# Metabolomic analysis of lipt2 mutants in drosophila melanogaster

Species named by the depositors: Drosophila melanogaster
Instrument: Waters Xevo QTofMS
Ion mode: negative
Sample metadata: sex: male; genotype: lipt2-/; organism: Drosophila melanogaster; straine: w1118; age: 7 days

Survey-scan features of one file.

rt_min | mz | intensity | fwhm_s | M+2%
4.96 | 181.068 | 1.1e1 | 6 | -
4.96 | 112.902 | 5.2e0 | 5 | -
4.96 | 164.941 | 4.1e0 | 3 | -
4.97 | 184.984 | 2.8e1 | 7 | -
4.97 | 130.950 | 9.9e0 | 13 | -
4.98 | 162.938 | 1.4e1 | 6 | -
4.99 | 197.810 | 1.5e1 | 6 | -
4.99 | 192.958 | 7.1e0 | 4 | -
4.99 | 87.939 | 3.0e0 | 4 | -
5.01 | 88.014 | 1.3e1 | 4 | -
5.01 | 181.076 | 1.3e1 | 4 | -
5.01 | 88.572 | 3.0e0 | 4 | -
5.03 | 92.930 | 7.1e0 | 4 | -
5.04 | 202.989 | 1.9e1 | 15 | -
5.04 | 238.999 | 7.1e0 | 7 | -
5.04 | 128.038 | 5.4e0 | 7 | -
5.05 | 132.944 | 2.7e1 | 11 | -
5.05 | 157.991 | 1.8e1 | 7 | -
5.05 | 118.969 | 7.1e0 | 13 | -
5.05 | 201.018 | 6.1e0 | 8 | -
5.06 | 103.038 | 7.0e0 | 6 | -
5.07 | 172.833 | 1.4e1 | 5 | -
5.07 | 102.954 | 1.0e1 | 8 | -
5.07 | 160.069 | 7.1e0 | 6 | -
5.07 | 127.043 | 6.1e0 | 5 | -
5.08 | 144.069 | 1.7e1 | 6 | -
5.08 | 156.100 | 5.1e0 | 6 | -
5.10 | 118.926 | 2.9e1 | 14 | -
5.10 | 128.962 | 2.0e1 | 6 | -
5.10 | 102.958 | 1.0e1 | 7 | -
5.10 | 116.932 | 7.9e0 | 4 | -
5.11 | 120.924 | 1.1e1 | 3 | -
5.12 | 181.071 | 1.7e1 | 4 | -
5.12 | 146.862 | 2.0e0 | 7 | -
5.13 | 100.934 | 1.0e1 | 6 | -
5.13 | 242.776 | 2.0e0 | 8 | -
5.17 | 200.100 | 2.8e1 | 10 | -
5.17 | 197.808 | 9.1e0 | 13 | -
5.17 | 240.966 | 8.1e0 | 9 | -
5.17 | 96.966 | 6.1e0 | 15 | -
5.19 | 118.924 | 2.7e1 | 14 | -
5.19 | 181.068 | 1.4e1 | 12 | -
5.19 | 172.837 | 1.3e1 | 5 | -
5.19 | 195.802 | 8.1e0 | 8 | -
5.20 | 119.036 | 2.0e1 | 11 | -
5.21 | 200.094 | 1.7e1 | 6 | -
5.21 | 112.987 | 1.7e1 | 17 | -
5.21 | 130.945 | 1.1e1 | 11 | -
5.21 | 242.964 | 6.1e0 | 5 | -
5.21 | 238.999 | 5.4e0 | 5 | -
5.22 | 142.022 | 1.4e1 | 11 | -
5.24 | 160.936 | 1.0e1 | 8 | -
5.24 | 102.955 | 7.6e0 | 6 | -
5.24 | 60.019 | 6.0e0 | 10 | -
5.26 | 149.069 | 1.2e1 | 4 | -
5.26 | 223.014 | 7.8e0 | 6 | -
5.26 | 148.835 | 3.4e0 | 6 | -
5.27 | 199.803 | 5.1e0 | 3 | -
5.29 | 197.030 | 1.7e1 | 13 | -
5.29 | 172.831 | 9.1e0 | 11 | -
5.29 | 173.829 | 2.0e0 | 6 | -
5.31 | 116.976 | 1.9e1 | 4 | -
5.31 | 192.959 | 1.2e1 | 7 | -
5.31 | 134.894 | 1.1e1 | 4 | -
5.31 | 74.944 | 8.1e0 | 7 | -
5.32 | 200.098 | 1.7e1 | 4 | -
5.32 | 92.930 | 1.0e1 | 10 | -
5.32 | 155.862 | 3.0e0 | 6 | -
5.33 | 96.971 | 7.1e0 | 4 | -
5.33 | 73.031 | 4.1e0 | 6 | -
5.35 | 116.972 | 1.9e1 | 20 | -
5.35 | 89.026 | 1.8e1 | 8 | -
5.35 | 103.041 | 7.1e0 | 3 | -
5.35 | 112.896 | 6.1e0 | 8 | -
5.36 | 125.039 | 5.1e0 | 4 | -
5.36 | 352.944 | 4.1e0 | 7 | -
5.38 | 119.034 | 2.2e1 | 22 | -
5.38 | 134.899 | 1.6e1 | 3 | -
5.38 | 60.016 | 6.1e0 | 6 | -
5.38 | 238.998 | 6.1e0 | 6 | -
5.39 | 133.255 | 2.6e1 | 3 | -
5.39 | 120.931 | 9.1e0 | 6 | -
5.39 | 231.037 | 8.1e0 | 6 | -
5.40 | 145.053 | 1.8e1 | 6 | -
5.40 | 201.032 | 8.1e0 | 6 | -
5.40 | 174.114 | 4.1e0 | 6 | -
5.41 | 199.809 | 4.1e0 | 7 | -
5.42 | 145.049 | 1.9e1 | 6 | -
5.43 | 254.971 | 1.2e1 | 5 | -
5.43 | 60.021 | 6.1e0 | 5 | -
5.43 | 94.926 | 6.1e0 | 7 | -
5.45 | 197.026 | 1.5e1 | 8 | -
5.48 | 108.903 | 2.9e1 | 58 | -
5.49 | 172.833 | 1.0e1 | 8 | -
5.49 | 104.957 | 6.1e0 | 7 | -
5.50 | 134.946 | 1.4e1 | 4 | -
5.50 | 142.021 | 1.4e1 | 17 | -
5.50 | 192.955 | 9.1e0 | 9 | -
5.50 | 191.019 | 2.0e0 | 4 | -
5.50 | 184.822 | 2.0e0 | 4 | -
